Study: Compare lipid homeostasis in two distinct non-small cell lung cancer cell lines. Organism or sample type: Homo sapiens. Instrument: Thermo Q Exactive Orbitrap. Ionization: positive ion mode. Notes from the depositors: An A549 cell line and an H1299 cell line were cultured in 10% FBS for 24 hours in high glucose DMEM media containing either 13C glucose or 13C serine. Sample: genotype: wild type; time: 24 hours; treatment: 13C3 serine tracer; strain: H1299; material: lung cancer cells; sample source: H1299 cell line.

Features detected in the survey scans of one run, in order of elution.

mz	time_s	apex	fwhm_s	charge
551.311	840	1.7e5	4	-
579.405	841	4.5e5	8	-
651.567	841	1.9e5	9	-
1498.158	841	2.4e5	9	1
865.770	841	2.4e5	12	1
1117.982	841	2.4e5	17	-
748.982	841	2.2e5	4	2
937.863	841	1.9e5	10	-
872.770	842	8.1e5	24	1
605.316	842	5.7e5	5	1
1197.798	842	3.8e5	8	-
780.553	842	3.4e5	4	-
954.725	842	3.2e5	8	1
798.657	842	2.4e5	8	-
990.746	842	2.3e5	3	1
975.747	842	1.8e5	6	-
835.758	842	1.8e5	5	-
518.450	842	1.7e5	4	-
913.652	842	1.5e6	10	-
1108.773	842	1.5e6	5	1
1175.816	842	1.1e6	6	1
1492.206	842	9.3e5	4	1
547.399	842	7.2e5	4	1
1546.218	842	6.3e5	3	1
870.601	842	6.2e5	6	1
588.411	842	5.8e5	6	2
629.551	842	5.2e5	6	1
572.489	842	5.2e5	8	1
809.625	842	4.6e5	7	-
579.907	842	3.8e5	4	2
579.535	842	3.3e5	7	-
840.588	842	3.2e5	6	-
975.786	842	2.9e5	6	-
1130.755	842	2.9e5	5	1
1522.161	842	2.7e5	5	-
873.612	842	2.6e5	3	-
807.573	842	2.5e5	9	-
1237.988	842	2.3e5	11	-
629.532	842	2.3e5	5	-
1090.764	842	2.2e5	5	-
690.543	842	1.8e5	3	-
772.612	843	1.3e6	4	-
1558.216	843	6.0e5	5	1
958.720	843	5.9e5	6	1
608.525	843	3.0e5	13	-
1154.858	843	2.3e5	16	-
635.540	843	2.1e5	6	-
1212.895	843	2.1e5	10	-
1564.169	843	1.8e5	7	-
696.650	843	2.9e5	7	-
938.680	843	1.6e5	3	-
566.551	844	1.2e6	5	1
1342.929	844	6.6e5	4	1
790.576	844	6.3e5	8	1
846.639	844	5.0e5	6	1
956.731	844	2.7e5	6	-
731.491	844	2.4e5	5	-
834.755	844	2.3e5	16	-
548.540	844	1.5e6	5	1
734.571	844	1.1e6	25	-
755.579	844	1.1e6	4	-
756.582	844	8.5e5	4	-
721.507	844	5.6e5	6	1
914.655	844	4.5e5	12	-
596.525	844	2.6e5	9	-
1279.962	844	2.4e5	8	-
663.939	844	2.3e5	4	-
858.667	844	2.2e5	9	-
781.556	844	2.1e5	7	-
701.409	844	2.0e5	6	-
524.540	844	1.9e5	4	-
588.533	844	1.7e5	3	-
955.853	844	1.7e5	14	-
551.504	844	1.7e5	12	-
1528.111	844	1.6e5	4	1
740.560	845	9.9e5	7	-
550.547	845	6.3e5	5	-
648.629	845	4.3e5	7	1
608.395	845	3.6e5	5	-
816.628	845	3.4e5	8	-
1002.782	845	1.9e5	4	-
1059.875	845	1.8e5	7	-
1116.778	845	1.0e6	6	1
630.619	845	5.5e5	7	-
607.391	845	5.3e5	6	-
816.552	845	4.0e5	6	-
589.414	845	2.7e5	7	-
561.488	845	2.6e5	4	-
657.603	845	2.4e5	14	-
850.573	845	2.2e5	3	-
551.305	845	1.9e5	3	-
650.636	845	1.9e5	5	-
742.538	845	1.7e5	6	1
593.598	845	1.7e5	10	-
1156.771	846	1.6e6	6	1
735.575	846	6.0e5	15	-
805.649	846	1.9e5	5	-
871.615	846	1.9e5	6	-
550.218	846	1.6e5	10	-
568.297	846	1.5e6	372	-
624.236	846	9.6e5	6	1
784.658	846	4.0e5	6	-
799.749	846	2.2e5	14	-
1539.157	846	2.0e5	5	-
1075.898	846	1.9e5	16	-
868.605	846	1.8e5	17	-
653.551	846	1.8e5	3	-
1213.897	846	1.6e5	15	-
704.578	846	1.5e5	6	-
782.651	847	7.0e5	12	-
563.465	847	4.8e5	6	1
1530.127	847	3.7e5	6	-
801.694	847	2.7e5	14	-
1509.205	847	2.3e5	10	-
846.600	847	4.5e5	3	-
730.577	847	3.6e5	4	1
631.622	847	2.4e5	6	-
869.604	847	2.0e5	14	-
796.523	847	1.9e5	6	-
802.577	848	8.0e5	6	1
1504.113	848	6.3e5	4	1
611.540	848	6.0e5	7	1
767.632	848	4.8e5	6	1
541.483	848	3.8e5	5	-
790.516	848	2.7e5	6	-
822.755	848	2.5e5	15	-
874.636	848	2.4e5	8	-
805.578	848	2.3e5	9	-
897.632	848	2.1e5	14	1
846.621	848	1.4e6	10	-
816.692	848	9.7e5	6	1
816.588	848	9.2e5	5	1
843.607	848	4.8e5	5	-
1514.153	848	3.6e5	4	1
1535.221	848	3.2e5	4	-
1534.217	848	1.9e5	7	-
1538.151	848	1.7e5	7	-
679.588	848	1.6e5	3	-
638.559	848	1.6e5	4	-
938.664	849	9.9e5	6	1
793.703	849	8.0e5	5	-
1531.132	849	3.6e5	5	-
1524.191	849	2.6e5	3	1
988.731	849	2.4e5	5	-
637.555	849	2.1e5	10	-
910.792	849	1.6e5	5	-
872.638	849	1.3e6	14	1
580.594	849	8.6e5	5	-
621.592	849	8.4e5	4	1
784.622	849	8.4e5	6	-
598.604	849	6.9e5	5	-
783.654	849	4.8e5	9	-
910.630	849	2.7e5	6	1
608.609	849	2.3e5	6	-
518.450	849	2.1e5	11	-
849.633	850	1.2e6	20	-
861.617	850	9.7e5	8	-
842.604	850	8.8e5	6	-
848.629	850	4.5e5	7	-
890.781	850	2.5e5	4	1
1583.220	850	2.3e5	5	-
1095.891	850	2.2e5	4	-
662.619	850	1.7e5	4	-
775.630	850	4.8e5	8	-
807.635	850	2.2e5	7	-
834.637	850	2.1e5	10	-
1079.839	850	1.9e5	9	-
532.440	851	6.9e5	5	1
785.627	851	4.1e5	6	-
609.593	851	2.6e5	6	-
515.413	852	1.2e6	5	1
551.551	852	7.8e5	6	-
1540.169	852	3.0e5	9	1
1499.124	852	2.5e5	5	-
894.621	852	1.6e5	6	-
791.537	852	1.6e5	3	-
739.570	852	8.3e5	4	1
697.366	852	7.3e5	5	1
1551.215	852	5.6e5	5	-
1501.133	852	2.2e5	5	-
1278.960	852	2.0e5	10	-
799.631	853	7.5e5	4	-
1524.138	853	2.8e5	4	1
1514.113	853	2.6e5	4	-
1561.237	853	2.5e5	7	-
1550.210	854	5.0e5	7	-
1556.161	854	4.6e5	6	1
1566.185	854	3.6e5	6	1
782.604	854	3.3e5	3	-
1086.324	854	2.7e5	3	-
514.286	854	2.6e5	27	-
552.555	854	2.5e5	7	-
1542.178	854	2.3e5	7	-
647.572	854	1.8e5	3	-
826.572	854	1.4e6	7	-
825.647	854	1.0e6	7	-
1492.133	854	8.6e5	4	1
1626.242	854	7.4e5	6	1
1516.124	854	4.5e5	4	1
1548.195	854	2.9e5	6	-
1608.233	854	2.6e5	5	1
1582.217	854	2.3e5	6	-
844.621	855	1.3e6	8	-
1610.247	855	1.1e6	4	1
1584.235	855	7.6e5	4	1
893.778	855	5.4e5	4	-
1600.223	855	4.8e5	8	1
1560.231	855	3.8e5	5	-
1552.218	855	3.2e5	3	-
1088.325	855	3.1e5	4	1
1078.836	855	3.0e5	20	-
735.472	855	2.7e5	4	-
784.526	855	2.5e5	6	-
1587.206	855	1.7e5	10	-
1569.198	855	2.2e5	6	-
552.498	855	2.1e5	6	-
777.975	855	2.0e5	8	-
607.534	855	1.9e5	4	-
818.567	856	6.0e5	7	1
605.515	856	2.5e5	9	-
893.605	856	2.1e5	8	-
655.548	856	1.6e5	5	-
716.559	856	1.6e6	8	1
589.480	856	1.1e6	6	1
827.576	856	8.3e5	8	-
846.668	856	5.2e5	9	1
808.092	856	3.8e5	7	-
800.107	856	3.4e5	4	-
1549.198	856	3.0e5	5	-
894.782	856	2.7e5	5	-
655.566	856	2.7e5	6	-
1574.210	856	2.2e5	6	-
842.644	856	2.1e5	5	-
871.615	856	1.8e5	4	-
743.474	857	1.0e6	5	2
567.498	857	8.2e5	6	1
845.624	857	5.2e5	9	-
1295.367	857	4.9e5	6	-
512.198	857	4.5e5	6	-
948.726	857	1.2e6	5	1
833.650	857	5.7e5	11	1
793.631	857	4.9e5	6	-
1598.209	857	4.6e5	6	1
1584.190	857	2.8e5	4	1
734.470	857	2.4e5	6	2
799.482	857	2.3e5	8	-
812.603	858	1.4e6	5	-
744.478	858	5.0e5	6	-
892.602	858	3.4e5	8	-
1294.366	858	3.2e5	7	-
968.701	858	2.8e5	7	-
792.662	858	2.8e5	9	-
716.634	858	2.7e5	15	-
811.100	858	6.1e5	6	-
1652.257	858	5.6e5	4	1
929.712	858	3.8e5	2	1
631.566	858	3.4e5	8	-
969.705	858	3.1e5	3	-
868.557	858	2.7e5	7	-
1562.203	858	2.6e5	5	-
754.465	858	2.3e5	3	2
868.661	858	2.0e5	16	-
1296.366	859	4.9e5	5	1
679.588	859	2.5e5	3	-
821.588	859	2.0e5	4	-
604.603	859	1.9e5	5	-
632.625	859	3.6e5	7	-
531.463	859	2.6e5	18	-
563.539	859	2.2e5	5	-
765.586	859	2.0e5	7	-
1602.243	860	1.6e6	7	1
1122.788	860	6.2e5	6	1
807.607	860	3.1e5	11	-
672.452	860	3.0e5	6	-
1561.197	860	2.3e5	4	-
998.730	860	2.3e5	6	-
703.575	860	1.7e5	18	-
717.638	860	1.6e5	4	-
794.568	860	1.0e6	10	1
581.551	860	3.5e5	6	1
589.418	860	2.9e5	6	-
719.578	860	2.8e5	5	-
1624.223	860	2.3e5	4	1
777.620	861	1.1e6	5	1
630.618	861	8.5e5	7	1
648.629	861	7.5e5	6	1
938.664	861	5.4e5	6	-
761.654	861	3.6e5	5	1
824.107	861	3.4e5	6	-
641.514	861	3.2e5	4	1
580.413	861	2.5e5	5	-
666.640	861	2.4e5	7	1
832.699	861	1.9e5	6	-
703.658	861	1.8e5	4	-
828.692	861	8.3e5	5	1
1628.259	861	7.9e5	5	1
852.589	861	7.4e5	5	1
1339.885	861	3.9e5	6	1
757.585	861	3.2e5	16	-
820.585	861	3.2e5	4	-
681.436	861	2.6e5	6	2
785.589	862	8.6e5	7	-
742.575	862	4.2e5	10	1
1148.804	862	3.1e5	4	1
623.504	862	2.5e5	4	-
752.641	862	2.3e5	4	-
1361.866	862	2.2e5	5	1
1678.274	862	1.6e5	3	1
661.440	863	1.0e6	7	2
689.645	863	3.7e5	6	1
831.698	863	2.9e5	6	-
918.617	863	1.9e5	9	-
874.778	863	1.6e5	9	-
796.666	863	1.2e6	5	1
785.627	863	3.7e5	5	-
683.453	863	2.8e5	5	2
895.576	863	2.4e5	10	-
672.431	863	2.3e5	5	-
934.881	863	2.2e5	5	1
872.685	863	2.2e5	6	-
899.650	863	1.8e5	7	-
806.568	863	1.8e5	10	-
847.758	863	1.7e5	10	-
736.577	863	1.6e5	3	-
870.636	864	3.0e5	7	1
831.664	864	3.0e5	4	1
779.660	864	2.6e5	12	-
780.662	864	2.4e5	6	-
693.638	864	1.8e5	10	-
766.539	864	1.7e5	13	-
872.616	864	3.9e5	6	1
819.649	864	2.9e5	7	-
663.496	864	2.4e5	6	-
593.514	865	1.2e6	6	1
781.581	865	6.7e5	4	-
770.676	865	2.2e5	17	-
894.572	865	2.2e5	8	-
579.535	865	7.3e5	5	1
819.571	865	2.7e5	7	-
757.639	865	1.7e5	14	-
844.584	866	6.3e5	9	1
692.634	866	3.6e5	14	-
631.470	866	2.3e5	6	-
792.590	866	1.4e6	7	1
773.653	866	1.1e6	7	1
860.771	866	7.9e5	17	1
778.656	866	5.0e5	9	-
801.561	866	2.3e5	6	-
791.563	867	2.7e5	21	-
517.447	867	5.1e5	22	-
639.496	867	2.3e5	7	1
936.646	867	2.1e5	6	-
846.754	868	2.7e5	12	-
726.541	868	2.4e5	6	1
848.616	868	7.8e5	8	1
846.589	868	3.9e5	6	1
746.711	868	3.3e5	11	-
834.755	868	2.3e5	32	-
870.600	868	2.0e5	4	-
897.635	868	2.0e5	52	1
902.665	868	1.8e5	14	-
777.620	869	7.8e5	5	-
572.525	869	6.1e5	6	1
599.504	869	2.1e5	8	-
998.749	869	2.1e5	7	1
852.648	869	1.5e6	13	1
834.638	869	6.2e5	6	1
821.651	869	5.0e5	7	-
910.792	869	3.8e5	31	-
617.514	869	3.1e5	6	1
689.512	869	3.1e5	5	1
790.560	869	3.1e5	25	-
826.614	869	2.5e5	8	-
577.480	869	2.3e5	7	-
825.558	869	1.9e5	10	-
890.782	869	1.7e5	14	-
518.450	869	1.7e5	12	-
537.488	870	1.4e6	5	1
745.708	870	6.0e5	9	-
807.596	870	5.0e5	6	-
955.854	870	2.8e5	43	-
667.530	870	2.5e5	5	1
876.802	870	2.2e5	10	-
1296.953	870	1.8e5	26	-
639.571	870	1.9e5	8	-
948.736	870	1.8e5	5	1
602.489	871	3.5e5	35	-
824.556	871	3.4e5	10	-
688.573	871	2.2e5	8	-
671.574	871	2.1e5	13	-
826.677	871	2.0e5	4	-
940.680	871	8.5e5	8	1
786.638	871	5.9e5	13	1
940.870	871	2.1e5	20	-
808.600	871	1.6e5	4	-
692.523	871	1.6e5	4	-
912.646	872	1.4e6	7	1
666.619	872	1.0e6	15	1
768.590	872	7.7e5	18	1
706.576	872	4.1e5	6	1
